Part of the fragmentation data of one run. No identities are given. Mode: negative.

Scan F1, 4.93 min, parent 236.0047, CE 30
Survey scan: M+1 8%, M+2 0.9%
strong (>30%): 61.9870
medium (5-30%): 142.9976

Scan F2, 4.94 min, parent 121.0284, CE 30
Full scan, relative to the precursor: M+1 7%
strong (>30%): 121.0284
weak (<5%): 71.0086

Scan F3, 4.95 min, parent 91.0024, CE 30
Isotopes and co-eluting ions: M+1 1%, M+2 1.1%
strong (>30%): 55.5250 61.3454 74.0043

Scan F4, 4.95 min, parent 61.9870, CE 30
strong (>30%): 61.9870

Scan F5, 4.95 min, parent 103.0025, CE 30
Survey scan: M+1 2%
strong (>30%): 59.0125
weak (<5%): 103.0026

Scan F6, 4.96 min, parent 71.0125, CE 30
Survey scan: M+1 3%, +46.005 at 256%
strong (>30%): 71.0125
medium (5-30%): 53.0019
weak (<5%): 68.9969

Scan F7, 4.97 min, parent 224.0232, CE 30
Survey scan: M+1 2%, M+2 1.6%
strong (>30%): 149.9857
medium (5-30%): 61.9871 178.0171 224.0232

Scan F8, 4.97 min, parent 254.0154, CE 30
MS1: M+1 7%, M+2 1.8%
strong (>30%): 61.9870

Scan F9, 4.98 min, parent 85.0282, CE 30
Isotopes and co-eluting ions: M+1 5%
strong (>30%): 55.0176 57.0331
medium (5-30%): 81.9448 85.0281

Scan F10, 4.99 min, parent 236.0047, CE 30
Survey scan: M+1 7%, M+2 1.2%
strong (>30%): 61.9870
medium (5-30%): 142.9977

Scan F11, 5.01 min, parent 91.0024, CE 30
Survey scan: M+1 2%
strong (>30%): 65.6067 73.7627

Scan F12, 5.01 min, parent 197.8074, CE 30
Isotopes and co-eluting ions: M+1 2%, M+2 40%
strong (>30%): 160.8413 162.8383 197.8076

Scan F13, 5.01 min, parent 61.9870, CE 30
strong (>30%): 61.9870

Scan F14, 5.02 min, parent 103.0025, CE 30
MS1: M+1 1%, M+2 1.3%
strong (>30%): 59.0125
weak (<5%): 103.0029

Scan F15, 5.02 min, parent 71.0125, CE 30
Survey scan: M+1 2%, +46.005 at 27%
strong (>30%): 71.0126
medium (5-30%): 53.0019
weak (<5%): 68.9970

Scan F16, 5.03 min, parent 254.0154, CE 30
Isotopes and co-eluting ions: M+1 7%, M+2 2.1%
strong (>30%): 61.9871

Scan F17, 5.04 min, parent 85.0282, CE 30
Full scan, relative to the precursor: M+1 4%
strong (>30%): 55.0176 57.0334
medium (5-30%): 64.9911 85.0284

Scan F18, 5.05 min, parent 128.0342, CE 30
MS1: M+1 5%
strong (>30%): 128.0343
weak (<5%): 82.0287

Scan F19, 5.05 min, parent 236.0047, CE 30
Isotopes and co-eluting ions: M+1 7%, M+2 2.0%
strong (>30%): 61.9871
medium (5-30%): 142.9977

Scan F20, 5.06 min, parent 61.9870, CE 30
strong (>30%): 61.9870

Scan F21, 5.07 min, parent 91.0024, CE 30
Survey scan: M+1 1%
strong (>30%): 66.8088 68.9296 72.8757 74.7446

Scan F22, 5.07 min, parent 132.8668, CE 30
strong (>30%): 132.8668
weak (<5%): 71.0126 72.9917 75.0076 115.0025

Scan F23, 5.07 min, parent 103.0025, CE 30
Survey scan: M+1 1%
strong (>30%): 59.0125
weak (<5%): 103.0025

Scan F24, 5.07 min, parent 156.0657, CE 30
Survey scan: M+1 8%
strong (>30%): 114.0549
medium (5-30%): 156.0658

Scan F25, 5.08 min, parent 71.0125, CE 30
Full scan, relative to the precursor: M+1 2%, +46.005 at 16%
strong (>30%): 71.0125
medium (5-30%): 53.0019
weak (<5%): 68.9970

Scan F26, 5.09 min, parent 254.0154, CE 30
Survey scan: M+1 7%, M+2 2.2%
strong (>30%): 61.9870

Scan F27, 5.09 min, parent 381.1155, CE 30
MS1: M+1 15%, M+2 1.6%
strong (>30%): 61.9870

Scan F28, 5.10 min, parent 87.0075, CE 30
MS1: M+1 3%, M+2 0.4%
strong (>30%): 87.0075
weak (<5%): 51.3639

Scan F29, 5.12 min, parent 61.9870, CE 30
strong (>30%): 61.9870

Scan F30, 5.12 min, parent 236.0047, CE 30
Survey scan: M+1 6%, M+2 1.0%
strong (>30%): 61.9870
medium (5-30%): 142.9978

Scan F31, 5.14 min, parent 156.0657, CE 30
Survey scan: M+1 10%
strong (>30%): 114.0549
medium (5-30%): 156.0658

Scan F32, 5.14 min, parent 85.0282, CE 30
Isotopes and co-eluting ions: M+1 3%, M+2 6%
strong (>30%): 55.0176 57.0333
medium (5-30%): 55.9925 69.9881 85.0279

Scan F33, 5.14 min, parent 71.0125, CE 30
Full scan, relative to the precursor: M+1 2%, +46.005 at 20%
strong (>30%): 71.0126
medium (5-30%): 53.0020
weak (<5%): 51.9974 68.9969

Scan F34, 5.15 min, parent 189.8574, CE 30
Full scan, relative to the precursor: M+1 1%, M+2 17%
strong (>30%): 143.8642 161.8749
medium (5-30%): 61.9871 189.8577

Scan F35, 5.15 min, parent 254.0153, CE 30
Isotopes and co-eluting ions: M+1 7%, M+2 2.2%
strong (>30%): 61.9871

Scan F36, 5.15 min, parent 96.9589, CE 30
strong (>30%): 96.9589
medium (5-30%): 79.9561
weak (<5%): 78.9578

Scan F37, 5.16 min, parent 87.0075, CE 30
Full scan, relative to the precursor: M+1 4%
strong (>30%): 87.0075
weak (<5%): 59.0124 61.2835

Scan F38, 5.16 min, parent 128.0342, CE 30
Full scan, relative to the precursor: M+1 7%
strong (>30%): 128.0343
weak (<5%): 82.0285

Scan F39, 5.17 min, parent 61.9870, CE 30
strong (>30%): 61.9870

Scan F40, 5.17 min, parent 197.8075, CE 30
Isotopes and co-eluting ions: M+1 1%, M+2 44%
strong (>30%): 160.8413 162.8383 197.8075

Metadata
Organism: Arabidopsis thaliana
Instrument: Thermo Q Exactive HF hybrid Orbitrap
Material: plant tissue
Method: HILIC amide, negative mode
Project: Arabidopsis Nit1 knockout metabolomics
Accession: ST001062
